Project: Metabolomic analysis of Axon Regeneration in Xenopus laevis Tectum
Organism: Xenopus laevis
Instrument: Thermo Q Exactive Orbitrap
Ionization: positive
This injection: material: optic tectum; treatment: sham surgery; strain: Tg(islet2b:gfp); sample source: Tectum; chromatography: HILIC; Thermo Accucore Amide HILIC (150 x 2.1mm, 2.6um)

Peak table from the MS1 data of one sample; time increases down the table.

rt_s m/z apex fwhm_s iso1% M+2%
164 167.0924 2.9e5 4 - -
164 393.2848 2.9e5 3 - -
164 370.3670 2.9e5 3 - -
164 183.1489 2.9e5 3 - -
164 389.2499 2.9e5 5 - -
164 230.2473 2.9e5 3 - -
164 181.1331 2.8e5 6 - -
164 421.3161 2.8e5 3 - -
164 108.0809 2.8e5 6 - -
164 516.3881 2.7e5 4 - -
164 405.2599 2.7e5 3 - -
164 148.1329 2.6e5 4 - -
164 276.2683 2.6e5 3 - -
164 303.1408 2.6e5 4 - -
164 571.2993 2.6e5 3 - -
164 222.1695 2.6e5 3 - -
164 286.2730 2.5e5 3 - -
164 115.1230 2.5e5 5 - -
164 176.1430 2.4e5 7 - -
164 569.3135 2.4e5 6 - -
164 400.3047 2.4e5 3 - -
164 439.2209 2.4e5 4 - -
164 289.1404 2.4e5 3 - -
164 425.2861 2.4e5 4 - -
164 134.0961 2.3e5 5 - -
164 784.4879 2.3e5 4 - -
164 479.0942 2.3e5 4 - -
164 434.2656 2.3e5 4 - -
164 111.0554 2.3e5 5 - -
164 659.3514 2.3e5 3 - -
164 97.0400 2.2e5 6 - -
164 669.4165 2.2e5 4 - -
164 244.2266 2.2e5 5 - -
164 190.0858 2.2e5 5 - -
164 155.1539 2.1e5 3 - -
164 398.2404 2.1e5 3 - -
164 629.3128 2.1e5 5 - -
164 283.1744 2.1e5 4 - -
164 82.0530 2.1e5 4 - -
164 121.0162 2.1e5 5 - -
164 416.2844 2.1e5 4 - -
164 696.4358 2.0e5 4 - -
164 482.4037 2.0e5 4 - -
164 703.3775 2.0e5 6 - -
164 495.0892 1.9e5 4 - -
164 212.2004 1.9e5 5 - -
164 213.2320 1.9e5 5 - -
164 405.0522 1.9e5 5 - -
164 336.2733 1.9e5 5 - -
164 214.2523 1.9e5 6 - -
164 94.0655 1.9e5 4 - -
164 550.6271 1.9e5 3 - -
164 281.2945 1.7e5 5 - -
164 556.4404 1.7e5 6 - -
164 468.3882 1.7e5 5 - -
164 830.4999 1.7e5 5 - -
164 90.0917 1.6e5 6 - -
164 462.3485 1.6e5 7 - -
164 560.4139 1.6e5 6 - -
164 526.4299 1.6e5 4 - -
164 394.3226 1.6e5 3 - -
164 512.4144 1.6e5 4 - -
164 334.2730 1.5e5 6 - -
164 713.4425 1.5e5 4 - -
164 438.3777 1.5e5 4 - -
170 175.0011 8.5e5 4 - -
170 159.0272 8.4e5 4 - -
170 139.1226 5.7e5 8 10 -
170 118.0862 5.3e5 7 - -
170 200.0536 4.2e5 5 - -
170 195.0983 2.5e5 7 - -
170 272.0993 2.3e5 5 - -
170 196.2054 2.2e5 8 - -
170 228.2314 2.1e5 10 - -
170 215.1247 1.6e5 5 - -
170 240.1797 1.3e5 4 - -
170 127.1228 1.2e5 8 - -
170 198.0971 1.1e5 8 - -
170 156.0416 9.9e4 5 - -
170 173.0779 9.2e4 8 - -
170 836.5195 8.6e4 8 - -
170 140.0678 8.5e4 7 - -
170 239.1481 8.4e4 7 - -
171 154.0719 1.2e6 7 5 -
171 136.0614 1.2e6 5 6 -
171 178.0717 1.2e6 5 7 -
171 282.3145 1.1e6 5 19 16
171 279.0923 1.1e6 5 18 -
171 233.2004 9.9e5 8 17 -
171 346.3091 9.1e5 7 28 -
171 388.2526 6.9e5 7 16 -
171 344.2266 6.8e5 8 16 -
171 228.2678 6.1e5 8 19 -
171 263.0879 5.9e5 5 16 -
171 300.2006 5.9e5 8 - -
171 432.2787 5.9e5 7 18 -
171 125.1071 5.9e5 8 7 -
171 326.3769 5.6e5 7 28 -
171 217.1040 5.5e5 7 - -
171 348.3247 4.8e5 7 30 -
171 318.2780 4.7e5 7 19 -
171 532.3825 4.3e5 7 32 7
171 576.4086 4.2e5 7 32 -
171 314.3041 4.2e5 7 27 -
171 476.3048 4.1e5 8 21 -
171 273.1662 4.1e5 7 17 -
171 305.1559 4.1e5 7 13 -
171 368.4237 4.0e5 7 36 -
171 141.1382 4.0e5 7 11 -
171 353.1440 3.8e5 8 32 -
171 313.3200 3.7e5 7 19 -
171 261.1299 3.6e5 7 10 -
171 620.4346 3.6e5 8 34 7
171 118.1225 3.5e5 7 - -
171 312.2885 3.4e5 7 19 -
171 271.2734 3.2e5 6 16 -
171 342.3354 3.2e5 5 21 -
171 205.0788 3.2e5 7 - -
171 285.2890 3.2e5 7 18 -
171 132.1016 3.1e5 5 - -
171 111.0917 3.0e5 8 - -
171 203.1748 3.0e5 7 - -
171 286.3093 3.0e5 7 18 -
171 520.3310 2.9e5 8 25 -
171 488.3564 2.9e5 7 - -
171 299.3047 2.8e5 7 - -
171 365.1559 2.8e5 6 - -
171 324.1499 2.8e5 4 22 -
171 352.1811 2.8e5 5 19 -
171 272.2573 2.8e5 5 15 -
171 296.2936 2.8e5 5 22 -
171 242.2833 2.8e5 7 16 -
171 664.4607 2.7e5 8 47 -
171 270.2782 2.7e5 7 - -
171 312.3613 2.7e5 5 21 -
171 409.1819 2.6e5 6 - -
171 374.3403 2.5e5 7 26 -
171 610.3695 2.5e5 7 40 30
171 366.2908 2.5e5 7 30 35
171 153.1381 2.5e5 7 - -
171 321.1297 2.4e5 5 - -
171 338.2595 2.4e5 7 21 31
171 270.3145 2.4e5 7 22 -
171 273.0833 2.3e5 5 - -
171 566.3435 2.3e5 7 38 33
171 708.4868 2.3e5 7 37 -
171 453.2078 2.3e5 5 14 -
171 258.2782 2.3e5 8 - -
171 597.3378 2.3e5 6 33 -
171 349.1819 2.2e5 7 - -
171 641.3638 2.1e5 5 34 -
171 340.3924 2.1e5 5 19 -
171 277.1130 2.1e5 7 - -
171 553.3116 2.1e5 5 44 -
171 654.3955 2.0e5 7 41 32
171 564.3569 2.0e5 8 22 -
171 288.2886 2.0e5 7 - -
171 69.0453 2.0e5 8 - -
171 116.1069 2.0e5 7 - -
171 208.1172 1.9e5 5 - -
171 195.1486 1.9e5 8 - -
171 285.3269 1.9e5 5 - -
171 210.1344 1.9e5 7 - -
171 212.1485 1.8e5 7 - -
171 91.0544 1.8e5 7 - -
171 368.3509 1.8e5 4 - -
171 119.1178 1.7e5 7 - -
171 444.3302 1.7e5 7 - -
171 698.4217 1.7e5 7 40 -
171 251.1844 1.7e5 4 - -
171 236.1498 1.7e5 8 - -
171 308.2420 1.7e5 7 - -
171 132.0029 1.6e5 8 - -
171 587.2724 1.6e5 4 29 36
171 340.3198 1.6e5 6 18 -
171 522.3175 1.5e5 7 33 36
171 330.3142 1.5e5 7 - -
171 277.1039 1.5e5 7 - -
171 685.3898 1.5e5 5 43 -
171 752.5128 1.5e5 7 40 -
171 393.2079 1.5e5 6 - -
171 328.2316 1.4e5 5 - -
171 313.1973 1.4e5 7 - -
171 388.2403 1.4e5 7 28 -
171 195.1221 1.4e5 7 - -
171 497.2339 1.4e5 6 - -
171 374.2610 1.4e5 5 - -
171 608.3830 1.4e5 8 - -
171 71.0820 1.3e5 7 - -
171 631.2987 1.3e5 6 42 64
171 97.0762 1.3e5 8 - -
171 302.2832 1.3e5 7 - -
171 138.0424 1.3e5 5 - -
171 493.3118 1.2e5 7 45 -
171 124.0867 1.2e5 9 - -
171 509.2857 1.2e5 6 36 -
171 310.2211 1.2e5 7 - -
171 272.2937 1.2e5 5 - -
171 303.1193 1.2e5 5 - -
171 158.1535 1.2e5 7 - -
171 114.1277 1.2e5 8 - -
171 541.2600 1.1e5 5 - -
171 675.3248 1.1e5 5 46 -
171 376.3560 1.1e5 5 - -
171 371.0909 1.1e5 5 - -
171 330.1987 1.1e5 7 - -
171 177.0877 1.1e5 5 - -
171 543.2467 1.1e5 5 - -
171 437.2342 1.1e5 7 - -
171 180.0584 1.1e5 7 - -
171 652.4090 1.1e5 8 - -
171 230.2471 1.0e5 8 - -
171 354.4080 1.0e5 5 - -
171 336.2359 9.8e4 5 - -
171 478.2913 9.8e4 7 - -
171 449.2856 9.6e4 5 - -
171 144.9817 9.5e4 7 - -
171 729.4156 9.4e4 5 - -
171 481.2602 9.4e4 7 - -
171 172.1690 9.3e4 5 - -
171 155.1174 9.2e4 7 - -
171 331.2078 9.0e4 6 - -
171 719.3503 8.9e4 5 - -
171 340.3561 8.9e4 5 - -
171 334.2859 8.8e4 8 - -
171 280.2990 8.7e4 5 - -
171 465.2596 8.7e4 5 - -
171 414.3351 8.7e4 7 - -
171 537.3378 8.6e4 8 - -
171 362.3039 8.5e4 8 - -
171 268.2108 8.5e4 7 - -
171 160.1327 8.5e4 7 - -
171 186.1846 8.4e4 5 - -
171 155.1440 8.3e4 8 - -
172 87.0920 3.7e5 3 - -
172 95.0606 2.5e5 6 - -
172 121.0161 2.1e5 4 - -
172 81.9882 9.6e4 6 - -
172 115.1229 9.6e4 6 - -
174 100.1122 9.0e5 7 - -
174 130.1588 6.1e5 9 - -
174 102.1279 3.7e5 8 - -
174 123.0789 2.6e5 7 - -
174 114.0662 1.6e5 4 - -
183 79.9901 2.2e5 8 - -
185 159.0274 1.2e6 5 - -
185 282.3148 1.2e6 8 18 15
185 125.1072 1.2e6 6 7 -
185 337.2395 1.2e6 6 11 -
185 139.1227 1.1e6 6 9 -
185 346.3093 1.1e6 8 20 -
185 175.0013 1.1e6 4 - -
185 118.0863 1.0e6 5 - -
185 217.1041 9.3e5 5 7 -
185 228.2680 9.2e5 8 15 -
185 263.0882 8.3e5 5 15 -
185 141.1383 8.1e5 8 8 -
185 154.0720 7.9e5 8 5 -
185 344.2268 7.5e5 8 12 -
185 388.2528 7.5e5 6 14 -
185 228.2316 7.2e5 8 14 -
185 316.2109 7.0e5 6 16 -
185 273.1665 6.8e5 5 19 -
185 138.0489 6.6e5 5 - -
185 314.3043 6.5e5 8 20 -
185 178.0718 6.1e5 4 - -
185 305.1561 6.0e5 5 12 -
185 432.2789 5.8e5 6 14 -
185 300.2008 5.8e5 6 18 -
185 353.1442 5.7e5 8 - -
185 313.3202 5.6e5 8 17 -
185 261.1301 5.5e5 5 9 -
185 326.3771 5.5e5 8 30 -
185 205.0789 5.4e5 6 11 -
185 318.2782 5.4e5 9 - -
185 271.2736 5.2e5 8 17 -
185 348.3249 5.1e5 8 25 -
185 195.1487 4.8e5 8 - -
185 153.1383 4.6e5 8 15 -
185 285.2892 4.5e5 9 13 -
185 476.3050 4.5e5 8 18 -
185 236.1500 4.4e5 6 - -
185 576.4088 4.4e5 8 30 9
185 352.1813 4.3e5 6 21 -
185 270.2784 4.3e5 8 16 21
185 132.1017 4.2e5 6 - -
185 312.2887 4.2e5 8 19 -
185 286.3096 4.1e5 6 14 -
185 272.1848 4.1e5 9 - -
185 299.3048 4.1e5 8 22 -
185 532.3827 4.1e5 8 38 -
185 200.0538 4.0e5 4 - -
185 258.2784 3.9e5 6 17 -
185 196.2055 3.9e5 6 13 -
185 620.4348 3.9e5 8 41 -
185 203.1749 3.9e5 8 - -
185 215.1249 3.8e5 4 - -
185 242.2835 3.6e5 8 18 -
185 208.1175 3.5e5 6 - -
185 124.0869 3.4e5 6 - -
185 520.3311 3.2e5 8 26 -
185 349.1821 3.2e5 9 19 -
185 368.4239 3.2e5 9 - -
185 664.4608 3.0e5 8 43 -
185 366.2910 3.0e5 8 32 33
185 195.0985 3.0e5 6 - -
185 313.1976 2.8e5 4 - -
185 338.2597 2.7e5 8 28 -
185 488.3565 2.7e5 8 32 -
185 210.1346 2.7e5 6 - -
185 708.4870 2.6e5 8 - -
185 374.3405 2.6e5 5 31 -
185 270.3146 2.6e5 8 - -
185 195.1223 2.6e5 5 - -
185 277.1132 2.5e5 8 16 -
185 272.2576 2.5e5 5 - -
185 324.1501 2.5e5 9 25 -
185 365.1562 2.5e5 5 - -
185 337.1453 2.5e5 5 - -
185 127.1229 2.5e5 8 - -
185 230.2472 2.5e5 6 - -
185 282.1903 2.4e5 5 - -
185 212.1487 2.4e5 5 - -
185 312.3615 2.4e5 6 20 -
185 393.2082 2.3e5 5 - -
185 610.3696 2.2e5 8 - -
185 180.0585 2.2e5 5 - -
185 119.1179 2.2e5 8 - -
185 240.1799 2.2e5 6 - -
185 250.1040 2.1e5 6 - -
185 155.1175 2.1e5 8 - -
185 285.3272 2.1e5 5 - -
185 272.0996 2.0e5 5 - -
185 564.3572 2.0e5 8 - -
185 321.1301 2.0e5 5 19 -
185 566.3436 2.0e5 9 30 34
185 308.2421 2.0e5 8 - -
185 654.3957 1.9e5 8 37 27
185 173.0781 1.9e5 5 - -
185 330.3145 1.9e5 5 - -
185 198.0972 1.8e5 6 - -
185 272.2939 1.8e5 5 - -
185 158.1536 1.8e5 6 - -
185 213.1381 1.8e5 6 - -
185 437.2344 1.7e5 5 - -
185 522.3177 1.7e5 8 - -
185 331.2080 1.6e5 5 - -
185 444.3305 1.6e5 8 31 -
185 138.0426 1.6e5 6 - -
185 277.1042 1.6e5 5 - -
185 288.2888 1.6e5 6 - -
185 155.1442 1.6e5 5 - -
185 193.1331 1.6e5 6 - -
185 493.3120 1.6e5 5 - -
185 328.2318 1.6e5 8 - -
185 608.3830 1.5e5 8 27 -
185 349.2126 1.5e5 9 - -
185 334.2860 1.4e5 9 - -
185 537.3382 1.4e5 5 - -
185 148.0965 1.4e5 4 - -
185 202.1797 1.4e5 6 - -
185 166.0720 1.4e5 5 - -
185 71.0820 1.4e5 9 - -
185 698.4219 1.3e5 8 39 -
185 587.2730 1.3e5 5 - -
185 140.0679 1.3e5 6 - -
185 497.2343 1.3e5 9 - -
185 340.3927 1.3e5 9 - -
185 200.2367 1.2e5 6 - -
185 252.1435 1.2e5 5 - -
185 362.3041 1.2e5 8 - -
185 388.2405 1.2e5 8 - -
185 155.1539 1.2e5 6 - -
185 129.1385 1.2e5 7 - -
185 172.1692 1.2e5 13 - -
185 376.3561 1.2e5 5 - -
185 222.1694 1.2e5 5 - -
185 133.0758 1.2e5 6 - -
185 239.1482 1.1e5 6 - -
185 340.3201 1.1e5 6 - -
185 268.2109 1.1e5 4 - -
185 186.1848 1.1e5 7 - -
185 481.2604 1.1e5 8 - -
185 303.1195 1.1e5 4 - -
185 276.2681 1.1e5 6 - -
185 242.2471 1.1e5 8 - -
185 273.0837 1.1e5 5 - -
185 160.1329 1.1e5 7 - -
185 368.3510 1.0e5 8 - -
185 652.4091 1.0e5 6 - -
185 581.3642 1.0e5 6 - -
185 156.0418 1.0e5 6 - -
185 452.2660 1.0e5 9 - -
185 132.0030 1.0e5 5 - -
185 254.2835 1.0e5 13 - -
185 190.0857 1.0e5 5 - -
185 150.1274 1.0e5 5 - -
185 296.2423 1.0e5 8 - -
185 183.1488 9.7e4 8 - -
185 675.3252 9.7e4 5 - -
